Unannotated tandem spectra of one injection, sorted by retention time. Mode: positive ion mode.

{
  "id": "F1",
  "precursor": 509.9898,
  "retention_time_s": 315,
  "masses": [212.9258, 316.9214, 330.9732, 331.1698, 376.8922, 452.8330, 454.0019, 487.5544, 498.5050, 501.0496, 506.8132, 507.4977, 507.6147, 508.0126],
  "heights": [175, 162, 264, 229, 200, 177, 185, 258, 254, 187, 308, 1000, 303, 158]
}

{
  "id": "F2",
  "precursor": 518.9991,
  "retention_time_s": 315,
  "masses": [95.0120, 163.0158, 206.8730, 300.9835, 388.9037, 420.4459, 431.8332, 467.0106, 474.8067, 498.4929, 498.9930, 507.4951, 508.0014, 510.9998],
  "heights": [274, 267, 448, 350, 332, 303, 375, 285, 491, 430, 285, 1000, 675, 379]
}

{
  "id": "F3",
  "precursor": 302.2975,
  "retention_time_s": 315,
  "masses": [240.1497, 240.9697, 243.0237, 255.1489, 259.9268, 261.1426, 280.9871, 284.3087],
  "heights": [733, 713, 673, 564, 584, 871, 1000, 515]
}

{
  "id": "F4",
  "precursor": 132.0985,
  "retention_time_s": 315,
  "masses": [86.0903, 113.9629, 132.1019],
  "heights": [267, 217, 1000]
}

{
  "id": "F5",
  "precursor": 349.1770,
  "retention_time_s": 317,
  "masses": [210.0897, 215.8817, 267.8562, 278.9516, 282.8805, 289.1458, 329.1796, 332.8530, 339.8900, 349.1758],
  "heights": [270, 247, 573, 431, 438, 378, 292, 97, 49, 1000]
}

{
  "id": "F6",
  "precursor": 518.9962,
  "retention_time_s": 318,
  "masses": [319.9218, 361.2095, 368.8609, 370.8103, 376.4653, 399.3651, 408.8612, 433.9359, 462.9122, 478.8060, 495.1227, 498.4855, 507.4925, 507.9989],
  "heights": [206, 206, 229, 209, 202, 214, 219, 231, 241, 326, 306, 796, 1000, 308]
}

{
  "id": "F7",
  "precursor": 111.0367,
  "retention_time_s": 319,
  "masses": [74.9314, 82.0193, 87.0025, 88.0252, 90.8944, 97.0272, 99.0115, 99.9271, 108.0176],
  "heights": [246, 132, 112, 1000, 50, 675, 204, 90, 272]
}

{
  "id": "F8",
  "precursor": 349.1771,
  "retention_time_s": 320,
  "masses": [243.8684, 261.8765, 263.8918, 270.8215, 306.9310, 308.9026, 314.8806, 314.9741, 318.0176, 320.8934, 330.2156, 331.2121, 337.9024, 339.3854],
  "heights": [1000, 492, 786, 143, 500, 730, 786, 428, 460, 318, 325, 421, 802, 873]
}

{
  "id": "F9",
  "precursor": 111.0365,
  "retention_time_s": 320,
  "masses": [74.9285, 79.0153, 88.0228, 92.0804, 97.0319, 99.0151, 100.0381],
  "heights": [179, 310, 1000, 45, 536, 269, 333]
}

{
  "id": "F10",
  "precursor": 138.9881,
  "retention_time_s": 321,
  "masses": [84.9566, 84.9811, 102.9670, 120.9804, 138.9885],
  "heights": [442, 175, 236, 663, 1000]
}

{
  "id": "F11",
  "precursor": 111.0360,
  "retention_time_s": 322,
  "masses": [79.0174, 87.0027, 88.0229, 89.0222, 91.1270, 97.0273, 99.0118],
  "heights": [986, 466, 452, 430, 81, 851, 1000]
}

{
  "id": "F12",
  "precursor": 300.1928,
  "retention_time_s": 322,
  "masses": [157.9238, 187.0060, 211.9608, 222.9259, 264.8710, 266.8531, 269.1667, 272.8877, 280.9984, 282.9079, 283.1748, 298.2036],
  "heights": [261, 205, 299, 137, 191, 264, 40, 172, 97, 234, 1000, 251]
}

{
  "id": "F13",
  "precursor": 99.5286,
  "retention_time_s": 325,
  "masses": [88.0262, 89.0244, 90.0230, 91.0311, 97.0317],
  "heights": [1000, 532, 339, 555, 422]
}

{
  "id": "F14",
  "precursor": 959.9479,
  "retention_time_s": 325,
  "masses": [326.9816, 446.3269, 462.7473, 652.6644, 667.9680, 762.6321, 778.6566, 785.6446, 846.0085, 850.9934, 852.6526, 855.9773, 871.6315, 920.6464],
  "heights": [545, 821, 642, 1000, 488, 659, 691, 837, 520, 748, 634, 553, 943, 553]
}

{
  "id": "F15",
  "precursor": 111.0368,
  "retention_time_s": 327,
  "masses": [88.0234, 97.0290, 99.0107, 100.0302, 109.0181],
  "heights": [898, 1000, 420, 732, 616]
}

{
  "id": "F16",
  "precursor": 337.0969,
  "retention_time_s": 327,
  "masses": [119.9841, 239.9289, 242.9451, 254.8762, 274.9229, 275.8916, 282.8961, 308.9089, 309.8690, 321.3524, 326.9166, 328.8903, 332.2465, 335.1720],
  "heights": [207, 747, 828, 1000, 920, 885, 644, 713, 920, 218, 310, 966, 218, 747]
}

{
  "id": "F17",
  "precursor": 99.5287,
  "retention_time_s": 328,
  "masses": [79.0154, 88.0208, 88.1032, 89.0244, 97.0305],
  "heights": [613, 1000, 95, 553, 744]
}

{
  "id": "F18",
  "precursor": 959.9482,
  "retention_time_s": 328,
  "masses": [530.8220, 554.3437, 658.8369, 665.0350, 683.0278, 712.9998, 741.5732, 753.7025, 801.7399, 844.8354, 944.9451, 945.0001, 946.9360, 957.9777],
  "heights": [438, 1000, 431, 358, 789, 329, 307, 548, 489, 343, 402, 402, 343, 789]
}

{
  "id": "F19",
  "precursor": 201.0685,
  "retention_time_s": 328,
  "masses": [120.0546, 137.9590, 171.9866, 172.1666, 176.9796, 178.0474, 184.7790],
  "heights": [980, 576, 818, 930, 1000, 919, 192]
}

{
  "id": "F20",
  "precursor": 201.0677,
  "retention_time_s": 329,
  "masses": [173.9259, 178.1874, 179.9809, 201.0716],
  "heights": [124, 41, 83, 1000]
}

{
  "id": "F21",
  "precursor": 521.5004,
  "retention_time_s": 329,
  "masses": [152.9962, 331.8223, 335.8057, 350.0659, 373.8490, 436.8438, 451.4928, 480.4857, 486.8073, 488.8138, 498.5284, 498.9982, 499.0699, 507.4963],
  "heights": [234, 200, 225, 202, 278, 244, 207, 327, 218, 262, 209, 304, 200, 1000]
}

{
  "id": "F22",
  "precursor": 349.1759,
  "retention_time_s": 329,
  "masses": [196.9203, 251.1251, 260.9136, 263.0739, 284.8631, 289.9206, 303.1772, 308.9083, 309.9716, 310.3804, 312.8979, 318.8898, 322.9905, 341.8922],
  "heights": [802, 543, 836, 802, 491, 672, 862, 595, 198, 207, 517, 672, 1000, 785]
}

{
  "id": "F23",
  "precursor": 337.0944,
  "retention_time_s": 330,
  "masses": [217.1985, 251.0036, 280.9104, 282.8767, 299.1855, 300.9031, 303.9232, 329.8785],
  "heights": [1000, 983, 500, 474, 526, 586, 457, 836]
}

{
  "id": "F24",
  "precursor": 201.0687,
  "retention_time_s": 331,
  "masses": [149.1279, 150.9527, 201.0714],
  "heights": [150, 204, 1000]
}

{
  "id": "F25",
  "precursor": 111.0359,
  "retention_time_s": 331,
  "masses": [74.9764, 87.0023, 88.0228, 90.9718, 91.0301, 97.0328],
  "heights": [498, 846, 1000, 271, 976, 417]
}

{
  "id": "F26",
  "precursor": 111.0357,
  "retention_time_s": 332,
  "masses": [97.0263, 97.0641, 99.8641],
  "heights": [1000, 560, 720]
}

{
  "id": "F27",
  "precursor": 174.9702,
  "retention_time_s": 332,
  "masses": [150.9508, 174.9722],
  "heights": [176, 1000]
}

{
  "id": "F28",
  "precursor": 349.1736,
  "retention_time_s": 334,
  "masses": [207.0520, 225.8565, 233.1539, 246.0522, 269.9167, 276.8760, 283.8887, 289.2047, 302.9940, 312.9075, 330.0800, 330.3763, 338.8974, 340.8898],
  "heights": [913, 670, 544, 515, 719, 641, 1000, 563, 874, 835, 690, 951, 651, 748]
}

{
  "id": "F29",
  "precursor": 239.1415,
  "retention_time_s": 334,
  "masses": [165.9213, 188.9785, 195.1237, 205.1021, 212.9236, 229.9601],
  "heights": [879, 735, 1000, 553, 735, 940]
}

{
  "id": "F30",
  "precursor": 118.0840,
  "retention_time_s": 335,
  "masses": [83.0157, 102.0127, 118.0860],
  "heights": [140, 24, 1000]
}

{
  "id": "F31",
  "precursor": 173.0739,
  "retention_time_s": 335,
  "masses": [98.9848, 125.9746, 128.1074, 136.9455, 173.0774],
  "heights": [205, 254, 163, 216, 1000]
}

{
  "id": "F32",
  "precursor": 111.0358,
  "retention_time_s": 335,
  "masses": [79.3900, 88.0224, 90.5252, 98.5127, 99.5105, 99.5300],
  "heights": [67, 355, 1000, 760, 238, 636]
}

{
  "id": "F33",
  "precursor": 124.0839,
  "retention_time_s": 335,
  "masses": [88.9860, 96.0416, 112.9920, 124.0845],
  "heights": [166, 186, 160, 1000]
}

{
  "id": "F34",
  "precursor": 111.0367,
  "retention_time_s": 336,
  "masses": [79.0174, 87.0049, 88.0236, 90.9681, 97.0281, 99.0120, 100.0321],
  "heights": [855, 481, 918, 66, 1000, 555, 273]
}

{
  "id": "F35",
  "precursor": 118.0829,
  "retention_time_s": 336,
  "masses": [98.9980],
  "heights": [1000]
}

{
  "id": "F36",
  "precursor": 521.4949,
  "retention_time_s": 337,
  "masses": [227.9254, 285.8228, 316.8760, 321.9219, 360.3739, 367.8567, 387.8367, 399.0008, 413.7365, 428.1974, 450.8472, 498.4977, 498.6536, 507.4997],
  "heights": [317, 288, 343, 317, 417, 288, 336, 362, 413, 314, 284, 1000, 325, 705]
}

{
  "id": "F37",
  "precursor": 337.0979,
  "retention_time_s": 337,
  "masses": [276.9182, 294.9052, 297.8928, 300.8647, 317.8879, 329.8557],
  "heights": [812, 581, 735, 675, 1000, 205]
}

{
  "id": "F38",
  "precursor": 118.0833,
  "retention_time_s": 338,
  "masses": [115.5008, 118.0870],
  "heights": [182, 1000]
}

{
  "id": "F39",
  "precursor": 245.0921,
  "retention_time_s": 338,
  "masses": [205.9247, 208.1854, 226.2137],
  "heights": [1000, 755, 735]
}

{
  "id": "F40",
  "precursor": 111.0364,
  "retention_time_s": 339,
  "masses": [79.0308, 87.0053, 88.0243, 97.0283, 99.0142, 111.0366],
  "heights": [345, 392, 982, 1000, 878, 306]
}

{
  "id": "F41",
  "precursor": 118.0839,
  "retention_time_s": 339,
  "masses": [94.9379, 100.0246, 113.8925, 118.0849],
  "heights": [27, 39, 25, 1000]
}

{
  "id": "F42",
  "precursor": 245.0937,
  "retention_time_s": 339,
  "masses": [88.0790, 145.9928, 196.9361, 210.9877, 229.0067],
  "heights": [1000, 667, 879, 353, 656]
}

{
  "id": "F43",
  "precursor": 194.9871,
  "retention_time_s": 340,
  "masses": [107.0670, 138.0635, 176.9801, 194.9886],
  "heights": [61, 185, 1000, 532]
}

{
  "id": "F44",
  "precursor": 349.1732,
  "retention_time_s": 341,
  "masses": [202.9924, 233.8999, 235.8910, 253.2875, 266.9492, 272.8823, 275.8508, 291.8908, 308.9045, 317.3823, 318.8490, 319.8775, 331.1810, 338.8888],
  "heights": [575, 821, 963, 746, 972, 632, 755, 642, 566, 1000, 623, 783, 821, 953]
}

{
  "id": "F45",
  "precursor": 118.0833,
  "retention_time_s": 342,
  "masses": [100.0755, 118.0861],
  "heights": [194, 1000]
}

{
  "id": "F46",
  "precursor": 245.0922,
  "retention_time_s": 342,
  "masses": [95.0162, 124.0885, 193.1018, 193.9411, 211.9880],
  "heights": [802, 1000, 302, 915, 802]
}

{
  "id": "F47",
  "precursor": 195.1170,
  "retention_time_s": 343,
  "masses": [89.0603, 140.9608, 166.1171, 174.9632, 176.9799, 195.1198],
  "heights": [228, 228, 169, 278, 1000, 214]
}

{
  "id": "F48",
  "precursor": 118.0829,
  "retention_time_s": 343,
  "masses": [100.9995, 118.0854],
  "heights": [190, 1000]
}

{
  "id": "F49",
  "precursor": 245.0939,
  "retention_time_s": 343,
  "masses": [116.9613, 160.0848, 187.0053, 191.1151, 204.0088],
  "heights": [1000, 813, 923, 736, 253]
}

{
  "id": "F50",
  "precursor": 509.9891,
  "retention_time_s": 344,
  "masses": [228.9224, 247.9188, 294.8527, 306.8663, 348.8780, 352.3604, 354.8616, 418.4863, 436.8115, 455.1524, 471.0445, 497.0176, 498.4885, 507.5009],
  "heights": [203, 218, 221, 239, 251, 324, 469, 207, 304, 354, 339, 257, 454, 1000]
}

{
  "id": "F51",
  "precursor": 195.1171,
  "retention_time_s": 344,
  "masses": [158.9675, 176.9793, 195.1172],
  "heights": [294, 1000, 163]
}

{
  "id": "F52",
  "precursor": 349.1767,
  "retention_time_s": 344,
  "masses": [246.8692, 278.8707, 287.1613, 293.1769, 296.3678, 302.8946, 311.8605, 314.8958, 317.6917, 327.9056, 329.8875, 333.0184, 347.2061, 349.1790],
  "heights": [142, 100, 98, 101, 226, 69, 66, 122, 67, 106, 152, 98, 104, 1000]
}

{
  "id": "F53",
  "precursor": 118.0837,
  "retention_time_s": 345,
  "masses": [96.5328, 100.9901, 118.0864],
  "heights": [164, 111, 1000]
}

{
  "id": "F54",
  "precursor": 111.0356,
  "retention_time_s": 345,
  "masses": [79.0194, 80.1055, 88.0244, 97.0300, 105.0136, 109.0414],
  "heights": [629, 252, 1000, 573, 552, 748]
}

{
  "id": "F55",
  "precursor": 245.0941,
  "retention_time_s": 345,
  "masses": [97.0645, 134.0075, 149.1746, 172.9634, 213.9106, 230.9328, 241.9456, 245.0976],
  "heights": [156, 164, 35, 195, 160, 151, 45, 1000]
}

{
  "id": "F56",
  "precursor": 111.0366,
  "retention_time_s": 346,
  "masses": [79.0182, 87.0017, 88.0225, 91.0279, 92.9408, 96.0093, 97.0254, 109.0381, 109.1233],
  "heights": [240, 175, 1000, 170, 72, 212, 413, 233, 61]
}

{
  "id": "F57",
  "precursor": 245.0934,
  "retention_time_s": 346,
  "masses": [133.9656, 191.0197, 191.9370, 196.9042, 239.9279],
  "heights": [153, 397, 862, 939, 1000]
}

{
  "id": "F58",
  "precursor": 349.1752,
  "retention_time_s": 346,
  "masses": [232.9316, 251.1392, 260.9160, 263.9139, 290.8994, 295.9437, 306.8873, 309.9471, 314.3503, 328.9079, 331.2166, 334.2759, 336.8580, 338.8857],
  "heights": [1000, 714, 916, 622, 866, 622, 588, 588, 681, 731, 614, 656, 815, 605]
}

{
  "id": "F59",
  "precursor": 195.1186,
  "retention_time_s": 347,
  "masses": [95.0555, 107.0502, 133.1221, 150.0168, 152.0830, 158.9686, 159.9706, 175.9755, 176.9801],
  "heights": [278, 196, 225, 259, 151, 230, 220, 169, 1000]
}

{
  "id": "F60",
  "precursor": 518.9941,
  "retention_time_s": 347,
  "masses": [349.8961, 364.8747, 395.4872, 455.8176, 462.7854, 481.0540, 483.8058, 485.1341, 498.4995, 498.5583, 498.9926, 507.4953, 515.7783, 517.3548],
  "heights": [181, 244, 269, 208, 193, 271, 227, 286, 343, 179, 326, 1000, 254, 208]
}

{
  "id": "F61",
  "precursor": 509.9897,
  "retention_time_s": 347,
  "masses": [290.1455, 318.9030, 399.3565, 411.7718, 447.8520, 448.4151, 461.1333, 465.8202, 480.4912, 490.8331, 494.8380, 495.7805, 498.4930, 507.4935],
  "heights": [246, 193, 234, 170, 165, 155, 221, 157, 239, 127, 142, 216, 173, 1000]
}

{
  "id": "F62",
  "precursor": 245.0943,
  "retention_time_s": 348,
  "masses": [87.0555, 205.9095, 230.9338, 240.9357],
  "heights": [1000, 640, 405, 955]
}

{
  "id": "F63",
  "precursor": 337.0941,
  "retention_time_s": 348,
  "masses": [114.9731, 136.1004, 245.8735, 274.3353, 276.8469, 290.9760, 320.8913],
  "heights": [610, 159, 620, 726, 672, 1000, 566]
}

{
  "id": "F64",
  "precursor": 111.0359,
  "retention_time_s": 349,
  "masses": [79.0170, 79.9722, 86.0614, 88.0251, 97.0285, 99.0128],
  "heights": [683, 79, 118, 304, 1000, 286]
}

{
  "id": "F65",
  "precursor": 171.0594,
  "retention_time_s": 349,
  "masses": [133.9697, 151.9725, 157.0295, 167.9516],
  "heights": [989, 570, 796, 1000]
}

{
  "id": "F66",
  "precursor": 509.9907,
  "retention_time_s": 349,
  "masses": [194.9099, 233.8931, 304.0094, 338.8347, 395.9803, 399.3417, 419.8003, 446.3094, 451.4766, 453.9517, 498.4905, 498.9953, 507.4947, 508.0035],
  "heights": [161, 173, 220, 251, 241, 167, 241, 169, 161, 156, 444, 188, 1000, 188]
}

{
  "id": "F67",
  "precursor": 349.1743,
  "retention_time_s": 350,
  "masses": [233.8402, 251.0811, 266.9440, 290.8889, 296.8571, 300.8790, 302.8773, 330.8825, 331.2928, 347.1829],
  "heights": [135, 815, 605, 681, 706, 1000, 168, 799, 471, 336]
}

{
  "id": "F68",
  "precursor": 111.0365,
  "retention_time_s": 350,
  "masses": [79.0179, 88.0226, 97.0251, 100.0717],
  "heights": [546, 1000, 282, 104]
}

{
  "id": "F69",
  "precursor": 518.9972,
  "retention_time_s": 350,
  "masses": [220.9635, 294.8523, 339.3315, 353.8604, 397.3472, 455.0887, 468.8625, 498.4827, 498.9806, 507.5012, 507.9797, 508.5044, 508.8443, 516.4980],
  "heights": [208, 180, 170, 291, 225, 270, 210, 196, 284, 1000, 215, 170, 196, 192]
}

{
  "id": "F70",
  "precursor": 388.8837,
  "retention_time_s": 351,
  "masses": [247.9613, 264.0541, 292.8989, 314.8509, 328.0540, 333.8539, 334.8599, 338.8770, 340.8723, 359.9707, 360.8607, 370.8921, 386.0581, 387.2354],
  "heights": [622, 593, 718, 1000, 823, 593, 674, 985, 711, 830, 948, 645, 859, 704]
}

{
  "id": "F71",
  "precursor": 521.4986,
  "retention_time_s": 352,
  "masses": [291.9455, 373.9100, 386.4727, 396.4898, 398.3844, 398.8382, 401.1679, 426.1578, 436.8567, 490.7803, 504.8037, 507.5063, 508.4992, 509.4778],
  "heights": [324, 493, 387, 468, 352, 387, 468, 430, 313, 342, 342, 1000, 317, 334]
}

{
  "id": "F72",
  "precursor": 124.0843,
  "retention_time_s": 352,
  "masses": [88.9539, 89.9705, 124.0863],
  "heights": [28, 17, 1000]
}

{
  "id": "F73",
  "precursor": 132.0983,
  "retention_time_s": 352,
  "masses": [90.0537, 112.0242, 113.9608, 115.9690],
  "heights": [725, 264, 802, 1000]
}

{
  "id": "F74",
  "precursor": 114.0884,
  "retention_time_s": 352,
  "masses": [114.0922],
  "heights": [1000]
}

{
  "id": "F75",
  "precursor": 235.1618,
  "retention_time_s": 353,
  "masses": [179.1165],
  "heights": [1000]
}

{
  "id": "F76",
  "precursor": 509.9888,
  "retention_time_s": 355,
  "masses": [95.0093, 136.9256, 348.9747, 362.9029, 387.9391, 415.9090, 432.9787, 451.4915, 469.3255, 494.9165, 496.8181, 498.4789, 507.5037, 508.0065],
  "heights": [213, 303, 246, 210, 445, 283, 289, 320, 275, 238, 235, 536, 1000, 269]
}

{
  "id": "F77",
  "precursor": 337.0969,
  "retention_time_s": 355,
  "masses": [133.1028, 244.8614, 272.9194, 280.8921, 335.1697],
  "heights": [778, 710, 684, 248, 1000]
}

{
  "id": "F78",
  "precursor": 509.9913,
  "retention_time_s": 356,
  "masses": [229.9171, 260.9122, 310.8535, 312.9651, 374.8114, 385.3695, 431.9457, 434.7949, 446.8518, 473.9150, 492.4684, 498.4855, 499.1448, 507.4937],
  "heights": [397, 286, 343, 294, 243, 346, 271, 280, 292, 294, 277, 326, 246, 1000]
}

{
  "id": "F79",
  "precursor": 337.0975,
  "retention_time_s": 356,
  "masses": [152.0236, 218.8697, 261.8716, 273.8352, 280.9053, 282.8820, 284.8745, 290.8976, 297.8954, 299.8813, 329.3564, 337.0991],
  "heights": [255, 62, 47, 93, 236, 211, 202, 168, 388, 239, 379, 1000]
}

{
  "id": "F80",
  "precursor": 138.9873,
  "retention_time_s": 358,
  "masses": [84.9598, 102.9685, 108.9953, 120.9805, 127.0337, 134.9436],
  "heights": [1000, 715, 48, 707, 296, 221]
}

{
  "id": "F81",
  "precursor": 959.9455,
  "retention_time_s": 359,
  "masses": [276.8591, 352.8612, 382.7865, 614.6506, 720.6741, 723.6797, 736.6771, 796.6193, 796.9858, 801.2586, 831.2714, 861.6035, 878.0005, 891.6013],
  "heights": [576, 622, 612, 631, 667, 802, 514, 946, 576, 1000, 559, 721, 486, 514]
}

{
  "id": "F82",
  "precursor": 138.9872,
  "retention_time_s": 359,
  "masses": [84.9606, 102.9684, 120.9798, 121.0396, 121.1624, 138.9897],
  "heights": [921, 767, 1000, 254, 51, 906]
}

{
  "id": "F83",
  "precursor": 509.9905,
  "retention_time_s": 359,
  "masses": [95.0104, 177.0443, 286.0559, 309.8652, 339.9364, 417.3759, 424.4776, 429.8338, 436.3927, 492.8130, 498.5034, 506.8401, 507.0144, 507.4929],
  "heights": [239, 308, 246, 241, 187, 206, 254, 197, 234, 234, 445, 249, 184, 1000]
}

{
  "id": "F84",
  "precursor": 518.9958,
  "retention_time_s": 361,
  "masses": [247.9298, 265.9441, 342.9182, 395.4861, 395.9072, 433.9311, 441.8418, 468.4626, 488.8349, 497.8106, 498.4937, 507.4980, 507.9944, 516.4973],
  "heights": [227, 174, 204, 217, 315, 373, 189, 234, 202, 270, 267, 1000, 209, 262]
}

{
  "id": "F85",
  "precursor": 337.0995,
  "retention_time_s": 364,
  "masses": [103.0709, 170.8576, 270.9885, 272.8953, 296.9975, 299.8963, 306.8750, 308.9088, 310.9072, 310.9401, 319.2271, 334.9177, 335.2578, 337.1013],
  "heights": [117, 164, 229, 168, 189, 206, 194, 222, 269, 220, 135, 135, 117, 1000]
}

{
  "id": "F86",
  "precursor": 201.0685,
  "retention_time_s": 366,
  "masses": [157.0628, 171.9330],
  "heights": [1000, 832]
}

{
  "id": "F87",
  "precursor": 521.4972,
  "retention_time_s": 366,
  "masses": [270.9245, 311.3553, 321.9193, 324.7866, 349.8528, 383.8617, 442.4785, 447.2041, 451.9332, 453.4781, 506.8043, 507.4966, 508.0107, 509.9889],
  "heights": [288, 240, 192, 396, 234, 263, 237, 294, 155, 141, 181, 1000, 189, 410]
}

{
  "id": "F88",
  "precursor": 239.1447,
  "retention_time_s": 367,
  "masses": [89.0551, 183.0374, 221.0454, 223.0043, 223.0907],
  "heights": [962, 566, 585, 1000, 981]
}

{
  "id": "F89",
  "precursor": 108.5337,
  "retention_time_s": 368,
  "masses": [91.1454, 91.7921, 96.0098, 98.5110, 99.5329, 101.3249, 108.5370],
  "heights": [263, 83, 420, 415, 1000, 88, 464]
}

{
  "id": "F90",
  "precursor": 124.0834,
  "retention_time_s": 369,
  "masses": [88.9531, 91.0257, 100.0326, 124.0852],
  "heights": [141, 175, 125, 1000]
}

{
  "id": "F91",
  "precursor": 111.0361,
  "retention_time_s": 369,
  "masses": [88.0218, 90.5271, 98.5095, 99.0103, 99.5123, 99.5308, 101.0072, 101.1912],
  "heights": [299, 320, 29, 474, 468, 1000, 286, 122]
}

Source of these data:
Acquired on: maXis
This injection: method: C18 reverse phase, ESI positive, maXis; run type: pooled QC
Data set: Shiseido skin samples
Tags: skin, beauty products
Repository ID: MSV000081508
